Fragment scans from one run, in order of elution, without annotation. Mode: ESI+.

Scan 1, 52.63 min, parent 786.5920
184.017 100
185.019 28
186.003 10

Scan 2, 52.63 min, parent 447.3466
99.113 11
141.065 70
149.076 4
287.797 4
289.131 100
307.231 33
411.478 2
430.193 4

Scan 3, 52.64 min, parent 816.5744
184.080 100
295.336 3
308.141 4
464.504 6
491.460 2
550.531 15
718.770 5
773.541 5
775.759 2

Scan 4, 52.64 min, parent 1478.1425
692.619 88
693.611 100
694.584 20
706.608 11
707.631 10
746.598 9
784.651 62
785.652 86
786.634 23
798.694 13
799.648 19
967.686 9
968.698 12
1418.117 8

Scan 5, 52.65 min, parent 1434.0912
692.560 100
706.646 11
716.596 44
717.633 66
718.626 32
730.678 9
731.686 14
732.531 7
741.976 8
742.613 95
756.635 20
875.728 9
900.890 8
1375.260 10

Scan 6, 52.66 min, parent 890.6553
530.700 2
548.578 23
566.680 3
581.645 3
705.700 15
707.541 5
815.705 2
830.513 3
831.625 14
832.521 2
835.473 9
872.786 100
873.832 3
890.653 9

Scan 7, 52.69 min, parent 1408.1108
690.654 3
691.793 4
692.604 100
693.389 2
706.688 12
716.580 67
717.628 4
730.641 15
875.697 5
899.677 9
1349.095 5

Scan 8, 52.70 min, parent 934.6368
269.223 20
360.084 23
462.182 23
474.093 41
539.357 24
651.533 21
656.547 20
847.771 34
874.593 28
875.652 100
878.599 21
905.637 29
910.627 30
916.873 58

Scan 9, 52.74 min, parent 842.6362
183.977 100
237.010 18
595.564 13
610.912 17
656.681 37
657.629 48
659.739 17
740.814 16
744.436 17
781.363 20
782.665 18
783.609 61
799.859 61
825.603 31

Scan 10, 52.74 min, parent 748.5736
184.026 48
185.012 12
186.016 3
266.275 3
364.246 100
364.885 2
385.284 41
388.279 2
390.255 5
563.558 16
607.513 3
730.580 18

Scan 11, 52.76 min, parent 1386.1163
692.588 78
693.601 100
694.601 30
706.580 12
707.605 18
708.637 5
875.746 6
876.674 9
877.733 3
1326.158 3
1327.085 3

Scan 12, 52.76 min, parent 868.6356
184.023 71
306.062 12
464.452 16
488.400 11
490.407 11
504.505 10
563.591 10
586.322 18
601.598 13
683.656 12
685.802 9
726.985 14
808.596 100
809.768 20

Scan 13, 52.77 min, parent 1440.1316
692.601 85
693.632 100
694.603 25
706.601 10
707.614 13
746.604 55
747.620 71
748.621 19
760.627 13
761.649 15
762.599 4
929.634 5
930.716 12
1380.114 10

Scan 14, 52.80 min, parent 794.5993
184.007 100
185.015 27
186.001 9
611.522 11
652.614 2
653.604 18
735.560 63

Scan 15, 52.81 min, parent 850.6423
262.029 27
283.329 17
502.501 19
566.312 42
568.333 30
643.384 17
665.581 62
667.553 55
752.632 100
763.673 32
768.742 63
790.601 22
791.704 23
832.662 68

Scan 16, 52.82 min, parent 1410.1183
692.626 100
693.606 82
694.610 20
706.626 11
707.622 11
716.611 48
717.599 53
718.604 49
730.645 8
731.644 11
732.658 7
875.648 6
900.656 9
901.664 7

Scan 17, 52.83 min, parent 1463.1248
692.590 100
706.594 14
716.575 37
717.590 34
718.659 23
731.645 7
746.562 43
747.601 44
748.546 10
761.667 9
772.599 87
786.603 19
955.646 9
1405.148 8

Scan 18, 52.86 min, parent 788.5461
184.131 51
187.013 11
388.084 23
503.228 41
504.256 100
541.057 26
546.357 84
578.670 13
647.465 51
690.298 26
729.453 25
730.237 24
745.593 75
770.858 27

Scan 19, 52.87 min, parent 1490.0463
601.687 100
602.551 77
717.627 40
718.565 81
732.689 59
742.559 78
743.544 80
748.566 85
749.586 82
758.614 68
772.614 82
773.608 62
774.736 37
784.650 33

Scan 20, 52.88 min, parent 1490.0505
601.608 22
716.574 67
717.642 63
718.614 49
732.593 44
742.645 34
747.666 20
748.692 21
758.698 34
772.697 100
773.589 59
774.504 19
784.721 23
786.539 26

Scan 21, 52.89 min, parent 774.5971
183.995 100
185.070 23
186.041 15
390.291 8
589.791 6
676.585 7
756.537 3

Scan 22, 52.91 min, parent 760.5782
166.143 3
184.090 100
185.086 19
186.060 19
475.348 4
723.823 3
742.867 3

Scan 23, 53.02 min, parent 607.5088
149.184 8
151.130 11
247.312 20
248.301 18
250.229 12
265.266 62
266.273 90
267.225 47
268.238 18
269.231 8
279.232 100
322.316 12
533.684 26
551.652 11

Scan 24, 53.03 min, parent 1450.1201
692.592 100
706.638 11
716.692 4
717.679 4
718.676 11
732.660 9
733.678 4
746.719 3
758.616 72
759.606 3
772.597 15
875.743 3
941.628 11
1391.189 6

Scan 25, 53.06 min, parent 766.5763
184.032 100
480.416 2
526.357 13
625.543 55
668.546 7

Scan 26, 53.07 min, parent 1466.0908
692.546 97
693.521 100
694.623 26
718.762 30
719.646 32
720.539 11
746.669 18
747.627 25
748.650 12
772.603 55
773.620 78
774.648 18
787.664 17
956.729 15

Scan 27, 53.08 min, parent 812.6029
183.990 100
185.005 38
186.083 17
207.878 36
393.132 4
454.279 6
605.638 29
627.531 61
671.707 4
689.583 12
714.501 25
725.551 32
753.502 18
769.489 4

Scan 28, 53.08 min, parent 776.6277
125.000 5
184.073 100
185.077 21
186.078 20
187.082 3

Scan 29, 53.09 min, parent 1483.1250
692.641 4
716.613 74
717.622 28
730.630 11
766.646 100
767.627 37
780.636 12
781.696 5
790.595 4
792.610 8
899.685 4
949.674 7
1423.114 5
1424.122 4

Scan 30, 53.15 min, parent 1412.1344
692.606 77
693.618 94
694.644 24
706.614 13
707.649 14
718.662 80
719.640 100
720.615 28
732.660 11
733.715 17
875.627 7
876.666 8
902.727 9
1352.089 8

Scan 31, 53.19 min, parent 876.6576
183.946 12
223.965 36
592.367 67
594.297 14
607.484 11
675.424 57
718.570 58
746.771 51
789.486 76
794.591 100
817.533 81
844.856 40

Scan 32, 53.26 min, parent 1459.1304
692.601 19
693.653 19
694.651 13
718.632 100
719.625 44
732.729 12
742.619 64
743.624 37
756.655 9
766.710 6
767.673 17
768.653 20
769.673 7
901.695 6

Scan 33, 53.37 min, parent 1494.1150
718.586 65
719.614 96
720.614 100
721.588 41
734.621 20
747.561 16
772.724 26
773.626 75
774.607 89
775.634 39
788.766 18
957.827 19
1134.522 22
1135.318 22

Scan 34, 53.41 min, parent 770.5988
183.984 100
185.041 21
186.060 8
386.274 3
483.464 2
629.521 7
647.529 3
711.571 6
727.522 28
770.600 4

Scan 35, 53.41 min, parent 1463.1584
718.640 92
719.606 59
720.581 23
732.626 16
733.632 9
742.599 9
743.622 21
744.631 100
745.617 41
758.643 15
759.553 8
901.647 6
927.756 10
1403.197 6

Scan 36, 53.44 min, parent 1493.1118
718.684 50
719.622 100
720.745 60
721.687 10
733.760 14
734.582 17
746.663 11
758.593 15
772.682 20
773.711 59
774.631 47
787.618 13
788.591 10
1133.695 12

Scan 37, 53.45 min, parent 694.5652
125.000 3
184.073 100
185.077 28
186.078 12

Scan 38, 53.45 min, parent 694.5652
184.006 77
185.127 5
228.999 4
345.210 3
346.089 12
410.249 2
494.941 4
570.668 100
571.611 27
594.546 17
649.779 5
692.716 23

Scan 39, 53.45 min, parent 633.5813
179.166 1
249.243 2
265.232 1
267.220 7
275.237 5
293.224 26
305.290 5
321.231 2
331.272 2
349.310 12
377.293 1
559.563 7
615.691 1
633.591 100

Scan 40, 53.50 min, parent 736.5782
184.011 100
185.003 27
186.132 6
612.771 2

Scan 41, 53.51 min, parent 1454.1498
718.632 78
719.627 100
720.624 29
732.658 9
733.735 12
734.654 49
735.647 61
736.625 19
748.626 8
749.629 13
917.770 7
918.676 9
1394.148 5
1395.169 5

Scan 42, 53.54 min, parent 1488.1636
718.646 80
719.649 75
720.650 19
732.650 12
733.674 13
744.680 13
768.655 75
769.640 100
770.619 25
782.669 13
783.654 17
902.661 8
952.727 7
1428.097 9

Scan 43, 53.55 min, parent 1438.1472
718.652 76
719.627 100
720.603 35
732.672 13
733.636 17
734.715 6
901.687 5
902.719 11
903.688 5
1378.108 4
1379.189 4

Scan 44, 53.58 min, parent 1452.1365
718.596 100
719.453 3
732.606 10
733.868 2
734.617 61
735.632 3
748.677 14
901.553 2
917.668 10
1393.186 4

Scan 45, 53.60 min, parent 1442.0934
706.671 88
707.662 82
708.688 28
719.486 23
720.576 21
721.552 57
722.625 37
734.659 57
735.613 100
736.754 55
749.803 14
904.911 17
918.724 16
1382.219 22

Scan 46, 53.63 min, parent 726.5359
361.390 15
362.320 35
363.309 22
364.245 62
365.223 100
366.342 53
667.585 6
707.713 3
708.608 44
709.726 3

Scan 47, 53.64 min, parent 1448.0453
583.674 9
704.599 20
705.803 19
706.730 44
718.587 53
724.529 100
730.669 36
732.766 15
742.631 45
743.754 9
744.709 62
789.799 7
899.809 12
947.043 14

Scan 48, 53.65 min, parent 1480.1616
718.666 96
719.618 100
720.604 20
733.659 14
734.623 32
735.618 33
744.639 49
745.636 52
746.621 18
760.660 57
761.621 74
762.624 17
774.713 13
775.714 17

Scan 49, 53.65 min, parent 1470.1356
734.654 99
735.588 100
736.595 20
748.583 14
749.622 15
750.579 4
917.661 4
918.663 7
1410.105 4
1411.126 2

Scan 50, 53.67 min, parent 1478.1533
718.643 100
732.658 12
734.593 30
735.597 7
742.624 7
743.634 9
744.636 41
748.664 6
758.667 7
760.602 73
774.619 13
901.680 4
943.688 8
1419.201 7

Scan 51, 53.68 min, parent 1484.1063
716.758 17
717.810 14
718.651 26
719.639 14
742.649 46
743.668 19
756.747 7
760.632 100
761.629 82
766.683 28
768.736 47
769.654 28
782.777 6
794.788 7

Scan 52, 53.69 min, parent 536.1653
147.066 7
149.045 78
167.055 16
221.084 15
223.064 8
225.043 12
239.095 6
281.051 86
299.062 100
326.966 12
341.018 10
344.977 39
359.029 12
415.037 12

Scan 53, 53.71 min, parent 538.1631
149.045 100
151.042 30
167.055 17
281.051 76
282.051 33
283.048 85
299.061 87
300.062 44
301.059 100
343.015 18
346.974 35
361.027 19
416.037 17
417.034 94

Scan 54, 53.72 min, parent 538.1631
281.024 7
281.998 4
283.009 11
505.074 35
520.192 3
521.142 100

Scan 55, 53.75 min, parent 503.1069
147.065 8
149.045 100
167.055 16
221.084 21
239.095 9
281.051 57
299.061 61
326.966 11
341.018 13
344.977 43
359.028 17
415.037 40

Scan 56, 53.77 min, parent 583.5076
188.115 19
235.191 11
252.989 22
259.267 21
267.179 24
279.280 100
285.102 31
296.699 10
305.290 32
483.586 59
527.139 13
536.306 14
565.628 52

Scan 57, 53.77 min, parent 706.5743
184.017 45
185.029 3
266.206 100
268.244 4
420.294 5
561.585 3
583.689 6
663.514 4

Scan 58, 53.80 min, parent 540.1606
149.045 81
151.042 65
281.051 29
282.051 25
283.048 96
284.049 33
285.045 44
299.061 26
301.059 100
302.059 33
303.057 47
348.972 27
417.035 25
419.033 67

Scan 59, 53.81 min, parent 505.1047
149.045 100
151.041 28
167.055 20
221.085 16
281.051 39
283.047 36
299.061 35
300.061 16
301.058 42
343.013 13
344.976 14
346.974 23
361.028 14
417.034 40

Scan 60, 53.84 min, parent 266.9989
224.978 100

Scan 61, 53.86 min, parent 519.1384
147.065 5
149.045 89
167.055 17
221.083 15
225.042 8
281.051 92
283.031 6
299.061 100
326.969 8
341.017 7
344.976 44
345.240 5
359.032 7
415.040 6

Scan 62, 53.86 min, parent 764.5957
125.000 3
184.073 100
185.077 43
186.077 44
187.081 10

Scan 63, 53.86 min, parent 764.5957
184.053 100
185.098 42
186.066 59
187.065 14
344.301 8
451.442 3
501.353 9
523.887 4
580.477 3
666.470 3
667.711 7
705.538 46
720.686 4
722.405 4

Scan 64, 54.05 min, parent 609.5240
161.141 13
221.154 14
235.284 19
243.280 19
277.091 23
279.249 100
280.206 15
303.285 23
305.232 50
313.203 21
325.783 15
333.268 19
535.641 33
591.761 11

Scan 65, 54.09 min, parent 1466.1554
514.412 6
705.699 17
706.666 100
707.688 7
720.911 13
735.653 7
744.808 6
760.650 62
761.652 19
774.624 24
886.837 4
900.765 7
943.666 11
945.600 8

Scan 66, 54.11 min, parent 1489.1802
718.689 9
719.692 7
730.606 100
744.666 46
745.683 39
746.681 11
758.679 7
759.684 7
760.749 96
770.685 5
771.715 6
774.633 8
943.661 8
1431.252 4

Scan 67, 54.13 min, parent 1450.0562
504.551 30
690.576 49
706.609 100
719.804 75
732.678 17
744.979 79
758.762 70
760.819 50
785.675 19
873.753 4
927.385 21
943.726 26

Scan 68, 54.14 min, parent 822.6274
184.148 20
185.095 2
319.081 2
557.414 3
566.310 6
639.550 100
640.606 16
697.858 2
709.401 2
724.724 5
763.519 48
764.870 5

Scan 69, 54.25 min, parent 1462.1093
692.652 7
706.599 4
716.626 5
718.659 100
719.771 8
732.685 9
743.640 7
744.680 93
758.693 13
770.114 12
770.730 9
784.816 5
901.770 18
927.780 7

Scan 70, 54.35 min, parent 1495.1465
734.626 98
735.596 40
748.628 12
749.662 10
760.599 100
761.626 47
774.636 16
775.671 7
917.726 4
918.745 4
943.704 8
944.777 3
1435.151 4
1436.190 6

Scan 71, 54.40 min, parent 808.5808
95.086 2
146.982 100
184.073 28
265.253 5
467.253 7
504.345 2
603.535 42
625.517 80
749.510 20
808.583 7

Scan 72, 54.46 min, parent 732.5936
184.123 34
185.912 4
400.412 6
464.260 10
586.516 10
587.600 67
607.691 8
608.600 56
609.575 100
610.425 10

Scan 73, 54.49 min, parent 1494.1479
706.613 18
707.678 20
732.621 10
733.727 23
734.680 100
748.623 21
760.590 94
761.733 18
774.630 17
786.697 19
787.732 23
917.664 8
943.672 8
1435.260 12

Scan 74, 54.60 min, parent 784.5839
184.052 85
488.220 16
528.436 14
547.331 3
601.517 15
643.377 16
660.661 7
713.657 3
724.533 39
725.495 100

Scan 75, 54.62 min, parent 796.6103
184.068 100
185.140 35
186.051 11
402.136 8
513.353 16
527.381 6
613.640 10
625.774 18
654.657 6
668.940 14
737.673 21
753.671 9
767.610 18
779.613 5

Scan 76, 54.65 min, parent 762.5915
184.039 100
185.024 32
186.020 13
378.304 13
385.370 5

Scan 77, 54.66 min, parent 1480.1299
692.544 25
693.611 28
718.559 87
719.577 100
720.643 28
732.667 11
734.708 11
745.683 15
760.594 60
761.558 67
762.671 22
775.603 21
786.684 16
787.722 24

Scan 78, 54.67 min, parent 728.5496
95.086 4
146.981 9
184.073 11
337.273 63
338.277 100
339.279 65
340.291 8
390.276 10
391.279 18
392.283 10
523.508 11
587.531 9
669.483 29
728.556 10

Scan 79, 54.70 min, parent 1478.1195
692.652 20
706.609 3
718.596 55
732.629 8
734.556 5
744.681 7
760.599 100
774.729 6
786.660 16
787.799 3
800.598 3
943.682 5
969.783 3
1419.198 6

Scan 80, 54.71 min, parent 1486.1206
693.869 11
718.626 87
730.632 31
744.643 100
754.808 27
768.587 93
770.658 29
793.950 19
794.774 39
795.714 14
805.872 27
808.550 18
1427.172 29
1464.782 14

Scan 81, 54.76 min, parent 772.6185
183.954 100
185.029 22
186.036 6
453.398 3
503.409 2
630.985 3
729.610 21

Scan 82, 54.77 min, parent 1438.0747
168.934 8
184.073 100
196.204 7
352.671 7
523.622 8
541.193 7
573.201 7
578.517 17
610.862 7
642.257 7
719.944 7
812.579 7
1298.237 25
1396.197 7

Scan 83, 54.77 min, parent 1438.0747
577.595 22
578.666 54
579.411 40
705.690 18
706.910 48
718.600 95
719.624 100
720.826 24
731.692 25
732.760 42
745.814 24
746.637 40
916.848 16
1378.091 15

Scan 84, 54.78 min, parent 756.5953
184.021 33
445.371 29
472.352 10
504.321 20
611.502 11
615.559 18
631.559 11
633.588 100
658.170 12
659.547 23
697.386 71
713.569 21
714.465 21
738.774 12

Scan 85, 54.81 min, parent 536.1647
147.066 5
149.045 68
167.055 11
221.084 14
223.063 13
225.042 5
239.095 6
281.051 92
299.061 100
326.966 7
341.017 12
344.976 23
359.028 15
415.036 54

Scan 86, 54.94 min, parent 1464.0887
578.567 26
579.595 18
603.623 29
604.608 40
605.665 19
718.586 33
719.541 56
720.639 19
732.625 100
744.597 47
745.587 54
746.703 43
760.646 16
1376.236 24

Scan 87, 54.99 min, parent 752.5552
217.143 14
365.265 20
394.180 30
491.077 22
570.530 30
616.598 100
627.758 78
628.761 75
629.766 18
654.638 27
665.679 23
693.624 66
694.787 24
735.088 79

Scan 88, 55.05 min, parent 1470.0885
603.663 69
605.529 15
706.821 32
707.917 16
709.907 48
734.630 40
735.615 40
744.590 100
760.670 31
775.633 23
818.122 15
944.649 24
966.816 15
1336.977 14

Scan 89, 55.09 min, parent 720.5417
184.006 61
184.993 11
186.116 4
577.551 9
578.656 17
579.547 100

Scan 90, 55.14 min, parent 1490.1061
106.883 5
184.073 100
267.899 5
273.255 5
343.185 5
603.536 18
604.532 30
605.534 10
617.067 5
873.742 5
935.707 5
1191.421 5
1298.474 11
1327.699 6

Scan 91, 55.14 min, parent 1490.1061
603.536 75
604.613 72
605.612 42
704.641 4
730.552 5
732.549 5
744.553 41
745.556 100
746.566 48
758.702 4
760.628 21
770.803 10
771.668 8
786.556 6

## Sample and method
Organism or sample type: Homo sapiens
Instrument: LTQ Orbitrap Velos
Method: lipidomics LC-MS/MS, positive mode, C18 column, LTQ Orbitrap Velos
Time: 12 h
Extract: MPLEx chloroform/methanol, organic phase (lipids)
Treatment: pandemic H1N1 influenza virus (Cal04)
Material: cultured lung cells, lipid extract
Strain: Calu-3
Project: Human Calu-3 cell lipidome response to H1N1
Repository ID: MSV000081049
